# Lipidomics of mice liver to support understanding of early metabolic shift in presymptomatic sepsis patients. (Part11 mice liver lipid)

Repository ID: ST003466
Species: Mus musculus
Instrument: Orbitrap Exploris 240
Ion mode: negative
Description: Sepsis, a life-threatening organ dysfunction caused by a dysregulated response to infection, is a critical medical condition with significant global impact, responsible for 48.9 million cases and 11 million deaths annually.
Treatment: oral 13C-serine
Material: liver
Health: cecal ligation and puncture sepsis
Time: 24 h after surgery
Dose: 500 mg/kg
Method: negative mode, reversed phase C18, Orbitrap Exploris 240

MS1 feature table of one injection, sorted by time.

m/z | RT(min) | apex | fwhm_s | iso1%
474.192 | 2.04 | 6.7e4 | 3 | -
214.783 | 2.04 | 6.0e4 | 14 | -
495.221 | 2.04 | 6.0e4 | 3 | -
490.111 | 2.06 | 9.8e4 | 4 | -
477.141 | 2.06 | 7.6e4 | 3 | -
506.325 | 2.09 | 1.5e5 | 4 | 33
209.834 | 2.09 | 5.8e4 | 5 | -
577.084 | 2.11 | 6.2e4 | 5 | -
517.241 | 2.13 | 1.9e5 | 7 | 26
494.105 | 2.13 | 1.6e5 | 9 | 24
493.112 | 2.13 | 1.1e5 | 3 | -
513.117 | 2.13 | 8.8e4 | 3 | -
491.115 | 2.15 | 1.4e5 | 7 | -
452.139 | 2.15 | 1.1e5 | 6 | -
537.268 | 2.15 | 8.2e4 | 5 | -
570.846 | 2.16 | 2.7e5 | 23 | 12
265.148 | 2.16 | 1.3e5 | 5 | -
604.150 | 2.16 | 1.3e5 | 4 | -
371.065 | 2.16 | 1.0e5 | 5 | 28
322.887 | 2.16 | 1.0e5 | 36 | -
412.192 | 2.16 | 9.3e4 | 5 | 41
700.804 | 2.16 | 9.2e4 | 8 | -
554.869 | 2.16 | 7.3e4 | 8 | -
621.056 | 2.16 | 6.3e4 | 3 | -
248.849 | 2.16 | 6.3e4 | 19 | -
595.101 | 2.16 | 5.9e4 | 3 | -
429.195 | 2.17 | 2.9e5 | 3 | 25
513.226 | 2.17 | 2.8e5 | 5 | 28
803.397 | 2.17 | 2.5e5 | 4 | 57
339.200 | 2.17 | 2.4e5 | 5 | 19
731.508 | 2.17 | 2.2e5 | 4 | 39
474.192 | 2.17 | 2.0e5 | 5 | 27
277.184 | 2.17 | 2.0e5 | 4 | 17
801.400 | 2.17 | 2.0e5 | 4 | -
297.153 | 2.17 | 1.9e5 | 5 | 20
683.504 | 2.17 | 1.8e5 | 3 | 42
802.401 | 2.17 | 1.7e5 | 3 | -
575.196 | 2.17 | 1.6e5 | 4 | 29
291.200 | 2.17 | 1.4e5 | 4 | -
459.291 | 2.17 | 1.3e5 | 4 | -
377.273 | 2.17 | 1.2e5 | 8 | -
643.184 | 2.17 | 1.2e5 | 4 | -
672.137 | 2.17 | 1.1e5 | 4 | 29
486.192 | 2.17 | 9.9e4 | 5 | -
752.510 | 2.17 | 9.7e4 | 3 | 60
584.284 | 2.17 | 9.1e4 | 4 | -
305.215 | 2.17 | 8.9e4 | 4 | -
576.803 | 2.17 | 8.7e4 | 7 | -
735.520 | 2.17 | 7.3e4 | 3 | -
204.957 | 2.17 | 7.1e4 | 71 | -
212.929 | 2.17 | 6.7e4 | 11 | -
309.174 | 2.17 | 6.5e4 | 4 | -
807.394 | 2.17 | 6.4e4 | 3 | -
293.179 | 2.17 | 6.3e4 | 5 | -
800.403 | 2.17 | 6.2e4 | 4 | -
514.832 | 2.17 | 5.9e4 | 5 | -
440.828 | 2.17 | 5.8e4 | 9 | -
489.155 | 2.17 | 5.7e4 | 5 | 50
429.266 | 2.18 | 1.8e5 | 5 | 26
378.858 | 2.18 | 1.1e5 | 9 | -
542.180 | 2.18 | 1.1e5 | 5 | -
755.507 | 2.18 | 8.9e4 | 5 | 40
507.121 | 2.18 | 8.6e4 | 9 | -
486.882 | 2.18 | 8.4e4 | 31 | 33
644.789 | 2.18 | 7.7e4 | 4 | -
508.816 | 2.18 | 6.8e4 | 14 | -
328.880 | 2.18 | 6.6e4 | 6 | -
458.128 | 2.19 | 1.7e5 | 6 | -
477.141 | 2.19 | 1.3e5 | 7 | -
489.246 | 2.20 | 1.6e5 | 9 | 28
703.473 | 2.20 | 9.6e4 | 3 | -
433.191 | 2.21 | 2.2e5 | 4 | 31
437.212 | 2.21 | 2.0e5 | 4 | 21
439.097 | 2.21 | 1.6e5 | 3 | 26
521.083 | 2.21 | 1.5e5 | 3 | 41
437.100 | 2.21 | 1.3e5 | 4 | 22
699.123 | 2.21 | 1.1e5 | 4 | 36
761.094 | 2.21 | 8.2e4 | 4 | -
829.081 | 2.21 | 6.0e4 | 4 | -
403.158 | 2.22 | 3.0e5 | 4 | -
422.132 | 2.22 | 2.1e5 | 3 | 29
563.149 | 2.22 | 2.0e5 | 3 | 21
474.103 | 2.22 | 2.0e5 | 3 | 24
404.165 | 2.22 | 1.4e5 | 4 | -
631.136 | 2.22 | 1.3e5 | 4 | 29
557.236 | 2.22 | 1.0e5 | 3 | 37
484.132 | 2.22 | 1.0e5 | 3 | -
557.059 | 2.22 | 9.5e4 | 3 | -
524.085 | 2.22 | 8.9e4 | 3 | -
448.155 | 2.22 | 8.8e4 | 3 | -
501.178 | 2.22 | 8.7e4 | 3 | -
451.164 | 2.22 | 7.8e4 | 3 | -
751.476 | 2.22 | 7.4e4 | 3 | -
494.160 | 2.22 | 7.1e4 | 3 | -
635.076 | 2.22 | 6.9e4 | 3 | 36
693.106 | 2.22 | 6.8e4 | 4 | -
299.026 | 2.22 | 6.8e4 | 7 | -
723.442 | 2.22 | 6.7e4 | 3 | -
526.083 | 2.22 | 6.1e4 | 3 | -
464.074 | 2.23 | 2.8e5 | 4 | -
